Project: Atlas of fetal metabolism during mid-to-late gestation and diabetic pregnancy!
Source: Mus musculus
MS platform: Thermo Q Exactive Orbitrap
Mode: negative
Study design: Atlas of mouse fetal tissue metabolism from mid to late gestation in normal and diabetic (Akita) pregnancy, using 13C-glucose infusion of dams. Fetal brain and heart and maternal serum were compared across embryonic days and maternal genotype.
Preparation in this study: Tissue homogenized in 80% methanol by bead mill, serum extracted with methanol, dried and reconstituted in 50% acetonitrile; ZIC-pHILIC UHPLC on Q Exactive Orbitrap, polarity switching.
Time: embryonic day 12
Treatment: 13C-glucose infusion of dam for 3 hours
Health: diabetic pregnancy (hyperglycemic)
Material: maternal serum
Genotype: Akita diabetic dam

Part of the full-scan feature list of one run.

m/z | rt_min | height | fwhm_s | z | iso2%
341.118 | 4.90 | 5.2e4 | 25 | - | -
100.051 | 4.90 | 4.3e4 | 31 | - | -
184.986 | 4.90 | 4.1e4 | 212 | - | -
134.081 | 4.90 | 3.9e4 | 31 | - | -
380.140 | 4.90 | 3.6e4 | 22 | - | -
444.196 | 4.90 | 3.6e4 | 28 | - | -
185.117 | 4.90 | 3.3e4 | 38 | - | -
260.113 | 4.90 | 3.3e4 | 44 | - | -
148.024 | 4.90 | 3.0e4 | 19 | - | -
242.050 | 4.90 | 2.8e4 | 25 | - | -
352.098 | 4.90 | 2.6e4 | 25 | - | -
679.841 | 4.90 | 2.4e4 | 25 | - | -
220.145 | 4.90 | 2.0e4 | 120 | - | -
317.099 | 4.90 | 2.0e4 | 16 | - | -
189.086 | 4.95 | 1.3e5 | 28 | - | -
265.103 | 4.95 | 8.3e4 | 28 | - | -
190.081 | 4.95 | 8.1e4 | 25 | - | -
278.123 | 4.95 | 7.9e4 | 38 | 1 | -
295.077 | 4.95 | 6.7e4 | 25 | - | -
153.029 | 4.95 | 6.4e4 | 28 | - | -
131.008 | 4.95 | 5.5e4 | 25 | - | -
225.075 | 4.95 | 4.1e4 | 25 | - | -
218.044 | 4.95 | 3.5e4 | 28 | - | -
127.049 | 4.95 | 3.1e4 | 32 | - | -
208.027 | 4.95 | 2.4e4 | 13 | - | -
223.056 | 4.95 | 2.2e4 | 25 | - | -
386.140 | 4.95 | 2.2e4 | 19 | - | -
175.023 | 4.95 | 2.0e4 | 38 | - | -
253.049 | 4.95 | 1.9e4 | 19 | - | -
328.098 | 5.01 | 4.5e5 | 22 | 1 | -
144.028 | 5.01 | 3.6e5 | 22 | 1 | -
235.952 | 5.01 | 2.5e5 | 34 | - | -
239.051 | 5.01 | 2.4e5 | 19 | - | -
275.087 | 5.01 | 2.3e5 | 28 | - | -
126.018 | 5.01 | 1.5e5 | 22 | - | -
317.145 | 5.01 | 9.4e4 | 28 | - | -
209.040 | 5.01 | 9.4e4 | 22 | - | -
232.081 | 5.01 | 6.3e4 | 32 | - | -
148.021 | 5.01 | 4.7e4 | 16 | - | -
231.022 | 5.01 | 4.5e4 | 19 | - | -
100.039 | 5.01 | 4.4e4 | 31 | - | -
148.036 | 5.01 | 3.7e4 | 19 | - | -
451.888 | 5.01 | 3.6e4 | 38 | 3 | -
406.196 | 5.01 | 3.6e4 | 19 | - | -
204.980 | 5.01 | 3.2e4 | 28 | - | -
374.113 | 5.01 | 3.1e4 | 13 | - | -
269.040 | 5.01 | 2.8e4 | 16 | - | -
338.082 | 5.01 | 2.8e4 | 13 | - | -
289.103 | 5.01 | 2.6e4 | 19 | - | -
169.060 | 5.01 | 2.4e4 | 25 | - | -
365.130 | 5.01 | 2.1e4 | 12 | - | -
281.133 | 5.01 | 2.0e4 | 19 | - | -
320.160 | 5.06 | 3.4e5 | 19 | 1 | -
176.055 | 5.06 | 2.7e5 | 28 | 1 | -
288.059 | 5.06 | 1.5e5 | 19 | - | -
203.066 | 5.06 | 1.3e5 | 28 | - | -
266.062 | 5.06 | 1.3e5 | 22 | - | -
183.027 | 5.06 | 8.3e4 | 38 | - | -
279.093 | 5.06 | 7.5e4 | 19 | - | -
203.111 | 5.06 | 7.4e4 | 25 | - | -
140.985 | 5.06 | 5.5e4 | 76 | - | -
203.005 | 5.06 | 4.2e4 | 25 | - | -
284.108 | 5.06 | 4.0e4 | 13 | - | -
182.973 | 5.06 | 3.7e4 | 114 | - | -
495.117 | 5.06 | 2.8e4 | 25 | - | -
182.011 | 5.06 | 2.6e4 | 19 | - | -
284.143 | 5.06 | 2.2e4 | 31 | - | -
329.082 | 5.06 | 2.0e4 | 13 | - | -
244.118 | 5.06 | 1.7e4 | 38 | - | -
225.063 | 5.11 | 3.5e5 | 25 | 1 | -
414.168 | 5.11 | 2.4e5 | 22 | 1 | -
301.087 | 5.11 | 1.8e5 | 19 | - | -
284.061 | 5.11 | 1.8e5 | 19 | 1 | 25
429.152 | 5.11 | 1.5e5 | 19 | 1 | -
216.097 | 5.11 | 1.4e5 | 22 | - | -
218.065 | 5.11 | 1.0e5 | 22 | - | -
407.170 | 5.11 | 9.4e4 | 19 | - | -
524.249 | 5.11 | 6.7e4 | 16 | - | -
116.049 | 5.11 | 6.5e4 | 25 | - | -
305.068 | 5.11 | 5.9e4 | 25 | - | -
265.056 | 5.11 | 4.1e4 | 25 | - | -
377.046 | 5.11 | 4.0e4 | 16 | - | -
287.071 | 5.11 | 3.9e4 | 13 | - | -
139.005 | 5.11 | 3.9e4 | 31 | - | -
134.026 | 5.11 | 3.8e4 | 19 | - | -
137.023 | 5.11 | 3.8e4 | 35 | - | -
142.064 | 5.11 | 3.3e4 | 16 | - | -
290.081 | 5.11 | 3.2e4 | 13 | - | -
372.124 | 5.11 | 2.8e4 | 22 | - | -
231.122 | 5.11 | 2.2e4 | 19 | - | -
309.129 | 5.11 | 2.0e4 | 28 | - | -
304.033 | 5.11 | 1.6e4 | 13 | - | -
236.003 | 5.16 | 1.4e5 | 44 | - | -
283.077 | 5.16 | 1.3e5 | 22 | - | -
145.060 | 5.16 | 1.3e5 | 31 | - | -
182.055 | 5.16 | 7.5e4 | 25 | - | -
209.967 | 5.16 | 6.9e4 | 13 | - | -
244.963 | 5.16 | 6.0e4 | 285 | - | -
253.030 | 5.16 | 5.9e4 | 35 | - | -
203.071 | 5.16 | 5.2e4 | 25 | - | -
230.102 | 5.16 | 4.8e4 | 28 | - | -
241.037 | 5.16 | 4.6e4 | 31 | - | -
176.001 | 5.16 | 4.4e4 | 28 | - | -
203.089 | 5.16 | 4.0e4 | 25 | - | -
204.078 | 5.16 | 3.5e4 | 22 | - | -
184.934 | 5.16 | 3.5e4 | 41 | - | -
340.128 | 5.16 | 2.9e4 | 13 | - | -
164.046 | 5.16 | 2.4e4 | 22 | - | -
219.097 | 5.16 | 2.1e4 | 25 | - | -
436.150 | 5.16 | 1.8e4 | 13 | - | -
222.068 | 5.22 | 5.4e5 | 28 | - | -
223.072 | 5.22 | 3.7e5 | 28 | - | -
224.075 | 5.22 | 3.4e5 | 28 | - | -
102.054 | 5.22 | 3.0e5 | 34 | - | -
227.085 | 5.22 | 2.4e5 | 25 | - | -
136.039 | 5.22 | 1.4e5 | 25 | - | -
142.990 | 5.22 | 1.2e5 | 22 | - | -
225.079 | 5.22 | 1.1e5 | 25 | - | -
238.092 | 5.22 | 9.0e4 | 28 | - | -
124.974 | 5.22 | 7.8e4 | 22 | - | -
125.026 | 5.22 | 7.6e4 | 22 | - | -
336.078 | 5.22 | 7.4e4 | 22 | - | -
391.100 | 5.22 | 7.0e4 | 19 | - | -
284.014 | 5.22 | 6.6e4 | 19 | - | -
313.070 | 5.22 | 6.2e4 | 16 | - | -
387.115 | 5.22 | 4.7e4 | 19 | - | -
351.061 | 5.22 | 4.6e4 | 16 | - | -
338.071 | 5.22 | 4.2e4 | 16 | - | -
154.049 | 5.22 | 4.1e4 | 31 | - | -
342.096 | 5.22 | 3.8e4 | 16 | - | -
302.054 | 5.22 | 3.7e4 | 13 | - | -
185.026 | 5.22 | 3.4e4 | 181 | - | -
329.064 | 5.22 | 3.3e4 | 13 | - | -
124.994 | 5.22 | 3.3e4 | 16 | - | -
347.064 | 5.22 | 3.3e4 | 13 | - | -
146.972 | 5.22 | 2.4e4 | 22 | - | -
166.109 | 5.22 | 2.0e4 | 82 | - | -
126.903 | 5.27 | 5.3e5 | 22 | - | -
259.129 | 5.27 | 2.1e5 | 41 | 1 | -
298.955 | 5.27 | 2.1e5 | 19 | - | -
102.018 | 5.27 | 1.4e5 | 31 | - | -
425.108 | 5.27 | 1.3e5 | 25 | - | -
364.090 | 5.27 | 8.2e4 | 19 | - | -
376.099 | 5.27 | 5.4e4 | 22 | - | -
125.989 | 5.27 | 5.4e4 | 22 | - | -
157.060 | 5.27 | 5.2e4 | 35 | - | -
121.049 | 5.27 | 4.7e4 | 22 | - | -
465.147 | 5.27 | 4.0e4 | 13 | - | -
199.074 | 5.27 | 3.6e4 | 28 | - | -
162.054 | 5.27 | 3.5e4 | 19 | - | -
182.946 | 5.27 | 3.5e4 | 76 | - | -
376.932 | 5.27 | 3.4e4 | 16 | - | -
413.092 | 5.27 | 3.3e4 | 22 | - | -
315.037 | 5.27 | 3.2e4 | 13 | - | -
180.032 | 5.27 | 3.1e4 | 22 | - | -
264.086 | 5.27 | 3.0e4 | 22 | - | -
315.001 | 5.27 | 2.7e4 | 19 | - | -
447.089 | 5.27 | 2.4e4 | 13 | - | -
167.052 | 5.27 | 2.1e4 | 73 | - | -
94.991 | 5.27 | 2.1e4 | 44 | - | -
636.194 | 5.27 | 2.0e4 | 13 | - | -
435.126 | 5.27 | 1.7e4 | 13 | - | -
317.017 | 5.32 | 3.6e5 | 22 | 1 | -
325.035 | 5.32 | 3.3e5 | 16 | - | -
249.006 | 5.32 | 2.9e5 | 22 | - | -
187.059 | 5.32 | 1.9e5 | 28 | - | -
198.961 | 5.32 | 1.8e5 | 25 | - | -
347.016 | 5.32 | 1.2e5 | 19 | - | -
380.987 | 5.32 | 1.2e5 | 35 | 1 | -
421.109 | 5.32 | 1.1e5 | 19 | 1 | 28
137.034 | 5.32 | 1.1e5 | 28 | - | -
438.136 | 5.32 | 1.0e5 | 22 | - | -
346.079 | 5.32 | 9.2e4 | 28 | - | -
182.971 | 5.32 | 8.3e4 | 139 | - | -
389.084 | 5.32 | 8.1e4 | 19 | - | -
124.952 | 5.32 | 7.5e4 | 25 | - | -
199.017 | 5.32 | 6.4e4 | 22 | - | -
318.930 | 5.32 | 5.3e4 | 19 | - | -
167.033 | 5.32 | 4.7e4 | 28 | - | -
199.058 | 5.32 | 4.5e4 | 31 | - | -
337.079 | 5.32 | 4.3e4 | 16 | - | -
379.990 | 5.32 | 4.2e4 | 28 | - | -
158.044 | 5.32 | 3.9e4 | 31 | - | -
403.110 | 5.32 | 3.9e4 | 16 | - | -
424.119 | 5.32 | 3.3e4 | 13 | - | -
459.172 | 5.32 | 3.2e4 | 19 | - | -
316.032 | 5.32 | 2.9e4 | 16 | - | -
203.054 | 5.32 | 2.7e4 | 41 | - | -
416.142 | 5.32 | 2.7e4 | 13 | - | -
367.035 | 5.32 | 2.3e4 | 13 | - | -
156.101 | 5.32 | 2.1e4 | 117 | - | -
379.099 | 5.32 | 2.0e4 | 31 | - | -
152.070 | 5.32 | 2.0e4 | 38 | - | -
132.101 | 5.32 | 1.8e4 | 22 | - | -
129.998 | 5.32 | 1.6e4 | 41 | - | -
373.001 | 5.37 | 4.7e5 | 35 | 1 | 7
390.078 | 5.37 | 1.2e5 | 25 | - | -
389.047 | 5.37 | 1.1e5 | 22 | - | -
407.066 | 5.37 | 1.1e5 | 22 | - | -
293.113 | 5.37 | 8.1e4 | 31 | - | -
441.081 | 5.37 | 5.3e4 | 22 | - | -
302.014 | 5.37 | 5.1e4 | 28 | - | -
226.055 | 5.37 | 5.0e4 | 22 | - | -
376.065 | 5.37 | 4.9e4 | 25 | - | -
621.106 | 5.37 | 4.9e4 | 16 | - | -
330.048 | 5.37 | 4.5e4 | 25 | - | -
437.036 | 5.37 | 4.1e4 | 13 | - | -
422.142 | 5.37 | 3.9e4 | 25 | - | -
297.013 | 5.37 | 3.6e4 | 22 | - | -
406.070 | 5.37 | 3.6e4 | 13 | - | -
78.957 | 5.37 | 3.0e4 | 25 | - | -
367.149 | 5.37 | 2.8e4 | 16 | - | -
509.172 | 5.37 | 2.7e4 | 13 | - | -
316.150 | 5.37 | 2.5e4 | 22 | - | -
242.077 | 5.43 | 3.3e5 | 25 | 1 | -
421.062 | 5.43 | 3.0e5 | 25 | 1 | -
410.123 | 5.43 | 2.7e5 | 31 | 1 | -
303.010 | 5.43 | 2.3e5 | 25 | - | -
363.104 | 5.43 | 2.2e5 | 22 | 1 | -
199.026 | 5.43 | 1.6e5 | 25 | - | -
198.964 | 5.43 | 1.5e5 | 22 | - | -
182.990 | 5.43 | 1.2e5 | 117 | - | -
225.033 | 5.43 | 7.9e4 | 28 | - | -
80.973 | 5.43 | 7.6e4 | 25 | - | -
131.023 | 5.43 | 6.2e4 | 28 | - | -
371.090 | 5.43 | 6.0e4 | 15 | - | -
199.055 | 5.43 | 5.8e4 | 16 | - | -
450.978 | 5.43 | 5.7e4 | 31 | - | -
394.072 | 5.43 | 4.6e4 | 19 | - | -
236.992 | 5.43 | 3.9e4 | 22 | - | -
503.054 | 5.43 | 3.8e4 | 12 | - | -
163.115 | 5.43 | 3.6e4 | 22 | - | -
429.048 | 5.43 | 3.6e4 | 22 | - | -
377.084 | 5.43 | 3.5e4 | 13 | - | -
225.098 | 5.43 | 3.4e4 | 25 | - | -
632.148 | 5.43 | 3.4e4 | 12 | - | -
184.951 | 5.43 | 3.2e4 | 136 | - | -
397.082 | 5.43 | 3.1e4 | 19 | - | -
610.167 | 5.43 | 3.0e4 | 12 | - | -
202.118 | 5.43 | 2.4e4 | 16 | - | -
112.986 | 5.43 | 2.2e4 | 19 | - | -
221.018 | 5.48 | 3.1e5 | 31 | - | -
420.126 | 5.48 | 2.2e5 | 28 | 1 | -
199.065 | 5.48 | 1.7e5 | 19 | - | -
146.080 | 5.48 | 1.5e5 | 25 | - | -
404.094 | 5.48 | 1.3e5 | 22 | - | -
197.080 | 5.48 | 1.2e5 | 35 | - | -
199.008 | 5.48 | 1.1e5 | 28 | - | -
373.100 | 5.48 | 8.7e4 | 22 | - | -
327.128 | 5.48 | 5.4e4 | 22 | - | -
116.054 | 5.48 | 5.1e4 | 13 | - | -
399.049 | 5.48 | 4.9e4 | 19 | - | -
388.079 | 5.48 | 4.2e4 | 22 | - | -
443.045 | 5.48 | 4.0e4 | 22 | - | -
157.024 | 5.48 | 3.6e4 | 28 | - | -
385.086 | 5.48 | 3.3e4 | 15 | - | -
345.010 | 5.48 | 3.1e4 | 19 | - | -
155.106 | 5.48 | 3.0e4 | 73 | - | -
374.147 | 5.48 | 2.7e4 | 22 | - | -
127.038 | 5.48 | 2.1e4 | 41 | - | -
171.065 | 5.53 | 4.1e5 | 32 | 1 | -
369.059 | 5.53 | 1.3e5 | 22 | - | -
116.036 | 5.53 | 9.9e4 | 28 | - | -
191.046 | 5.53 | 9.7e4 | 35 | - | -
189.075 | 5.53 | 9.6e4 | 57 | - | -
190.947 | 5.53 | 9.0e4 | 31 | - | -
182.954 | 5.53 | 8.5e4 | 125 | - | -
363.072 | 5.53 | 7.5e4 | 19 | - | -
190.992 | 5.53 | 6.4e4 | 16 | - | -
185.041 | 5.53 | 6.4e4 | 28 | - | -
396.076 | 5.53 | 6.0e4 | 22 | - | -
265.008 | 5.53 | 5.9e4 | 31 | - | -
129.033 | 5.53 | 4.8e4 | 28 | - | -
182.929 | 5.53 | 4.3e4 | 50 | - | -
128.979 | 5.53 | 4.2e4 | 28 | - | -
223.027 | 5.53 | 4.0e4 | 28 | - | -
261.011 | 5.53 | 3.9e4 | 25 | - | -
413.044 | 5.53 | 3.2e4 | 13 | - | -
391.030 | 5.53 | 3.0e4 | 19 | - | -
213.048 | 5.53 | 2.3e4 | 16 | - | -
229.032 | 5.53 | 2.3e4 | 13 | - | -
165.996 | 5.53 | 2.2e4 | 35 | - | -
514.096 | 5.53 | 2.2e4 | 19 | - | -
153.090 | 5.53 | 2.0e4 | 44 | - | -
204.050 | 5.58 | 3.8e5 | 31 | 1 | -
383.045 | 5.58 | 3.4e5 | 19 | 1 | 8
194.028 | 5.58 | 2.4e5 | 28 | 1 | 14
197.038 | 5.58 | 1.6e5 | 28 | - | -
116.083 | 5.58 | 1.3e5 | 25 | - | -
99.007 | 5.58 | 1.3e5 | 35 | - | -
199.047 | 5.58 | 9.3e4 | 31 | - | -
116.066 | 5.58 | 9.2e4 | 22 | - | -
96.976 | 5.58 | 8.9e4 | 249 | - | -
122.974 | 5.58 | 8.4e4 | 66 | - | -
265.043 | 5.58 | 7.0e4 | 22 | - | -
134.034 | 5.58 | 7.0e4 | 31 | - | -
116.073 | 5.58 | 5.7e4 | 22 | - | -
155.044 | 5.58 | 4.8e4 | 44 | - | -
199.050 | 5.58 | 4.2e4 | 25 | - | -
465.086 | 5.58 | 4.1e4 | 16 | - | -
152.985 | 5.58 | 3.6e4 | 22 | - | -
451.090 | 5.58 | 3.5e4 | 13 | - | -
93.043 | 5.58 | 3.4e4 | 22 | - | -
359.075 | 5.58 | 3.4e4 | 22 | - | -
364.983 | 5.58 | 3.1e4 | 28 | - | -
279.097 | 5.58 | 3.1e4 | 28 | - | -
94.991 | 5.58 | 3.0e4 | 54 | - | -
116.078 | 5.58 | 2.5e4 | 13 | - | -
402.105 | 5.58 | 2.2e4 | 19 | - | -
210.079 | 5.58 | 1.7e4 | 19 | - | -
372.969 | 5.63 | 3.1e5 | 28 | 1 | -
85.028 | 5.63 | 2.3e5 | 38 | - | -
220.081 | 5.63 | 2.3e5 | 28 | 1 | -
160.023 | 5.63 | 1.6e5 | 28 | - | -
293.996 | 5.63 | 1.5e5 | 32 | - | -
928.407 | 5.63 | 1.4e5 | 19 | 2 | -
433.121 | 5.63 | 1.2e5 | 19 | - | -
182.934 | 5.63 | 1.2e5 | 57 | - | -
435.087 | 5.63 | 1.2e5 | 22 | - | -
190.988 | 5.63 | 1.0e5 | 28 | - | -
182.988 | 5.63 | 1.0e5 | 44 | - | -
191.086 | 5.63 | 8.4e4 | 19 | - | -
228.017 | 5.63 | 7.2e4 | 25 | - | -
412.108 | 5.63 | 6.4e4 | 25 | - | -
392.131 | 5.63 | 5.9e4 | 16 | - | -
632.170 | 5.63 | 5.6e4 | 101 | 1 | -
129.001 | 5.63 | 5.5e4 | 22 | - | -
306.056 | 5.63 | 4.9e4 | 25 | - | -
127.075 | 5.63 | 4.4e4 | 44 | - | -
463.699 | 5.63 | 4.4e4 | 28 | - | -
117.067 | 5.63 | 4.1e4 | 19 | - | -
381.080 | 5.63 | 4.1e4 | 16 | - | -
129.057 | 5.63 | 4.0e4 | 22 | - | -
129.023 | 5.63 | 3.4e4 | 19 | - | -
454.148 | 5.63 | 3.2e4 | 19 | - | -
280.139 | 5.63 | 3.0e4 | 16 | - | -
253.035 | 5.63 | 2.8e4 | 19 | - | -
191.030 | 5.63 | 2.8e4 | 19 | - | -
213.000 | 5.63 | 2.7e4 | 22 | - | -
261.005 | 5.63 | 2.5e4 | 19 | - | -
406.109 | 5.63 | 2.4e4 | 35 | - | -
152.994 | 5.69 | 5.1e5 | 25 | - | -
618.602 | 5.69 | 1.3e5 | 19 | 3 | -
128.070 | 5.69 | 1.2e5 | 25 | - | -
190.034 | 5.69 | 9.0e4 | 75 | - | -
371.973 | 5.69 | 7.5e4 | 28 | - | -
181.035 | 5.69 | 6.7e4 | 25 | - | -
143.044 | 5.69 | 6.7e4 | 22 | - | -
151.024 | 5.69 | 6.4e4 | 22 | - | -
184.966 | 5.69 | 5.3e4 | 60 | - | -
463.950 | 5.69 | 5.2e4 | 19 | - | -
397.063 | 5.69 | 3.5e4 | 16 | - | -
171.040 | 5.69 | 3.3e4 | 35 | - | -
345.021 | 5.69 | 3.3e4 | 13 | - | -
154.945 | 5.69 | 3.1e4 | 76 | - | -
116.059 | 5.69 | 2.8e4 | 29 | - | -
364.082 | 5.69 | 2.4e4 | 13 | - | -
172.956 | 5.74 | 2.1e5 | 28 | - | -
233.076 | 5.74 | 1.5e5 | 22 | - | -
215.055 | 5.74 | 1.1e5 | 32 | - | -
116.057 | 5.74 | 1.1e5 | 22 | - | -
171.101 | 5.74 | 1.0e5 | 32 | - | -
216.097 | 5.74 | 9.8e4 | 25 | - | -
206.045 | 5.74 | 9.1e4 | 32 | - | -
116.085 | 5.74 | 8.5e4 | 22 | - | -
165.075 | 5.74 | 7.5e4 | 35 | - | -
122.966 | 5.74 | 5.9e4 | 32 | - | -
191.049 | 5.74 | 5.5e4 | 25 | - | -
296.072 | 5.74 | 5.0e4 | 19 | - | -
384.113 | 5.74 | 4.8e4 | 16 | - | -
366.051 | 5.74 | 3.6e4 | 13 | - | -
469.042 | 5.74 | 3.5e4 | 19 | - | -
182.951 | 5.74 | 3.4e4 | 101 | - | -
390.979 | 5.74 | 3.2e4 | 28 | - | -
197.011 | 5.74 | 3.1e4 | 22 | - | -
326.959 | 5.74 | 3.1e4 | 16 | - | -
234.017 | 5.74 | 2.9e4 | 22 | - | -
214.068 | 5.74 | 2.3e4 | 13 | - | -
173.956 | 5.74 | 2.3e4 | 22 | - | -
168.076 | 5.79 | 4.0e5 | 22 | 1 | -
250.035 | 5.79 | 7.7e4 | 32 | - | -
336.897 | 5.79 | 5.4e4 | 32 | - | -
293.062 | 5.79 | 3.5e4 | 38 | - | -
171.076 | 5.79 | 3.4e4 | 60 | - | -
298.912 | 5.79 | 3.1e4 | 22 | - | -
377.140 | 5.79 | 2.1e4 | 25 | - | -
185.153 | 5.79 | 1.9e4 | 57 | - | -
94.982 | 5.79 | 1.8e4 | 50 | - | -
132.028 | 5.84 | 2.1e5 | 41 | - | -
175.071 | 5.84 | 1.3e5 | 32 | - | -
208.081 | 5.84 | 4.5e4 | 22 | - | -
253.092 | 5.84 | 3.6e4 | 19 | - | -
661.288 | 5.84 | 3.5e4 | 19 | 3 | -
332.145 | 5.84 | 3.0e4 | 31 | - | -
209.089 | 5.84 | 2.9e4 | 13 | - | -
274.111 | 5.84 | 2.5e4 | 19 | - | -
784.146 | 5.84 | 2.3e4 | 13 | - | -
313.002 | 5.84 | 2.0e4 | 25 | - | -
227.091 | 5.84 | 1.9e4 | 50 | - | -
187.107 | 5.90 | 5.3e5 | 22 | 1 | -
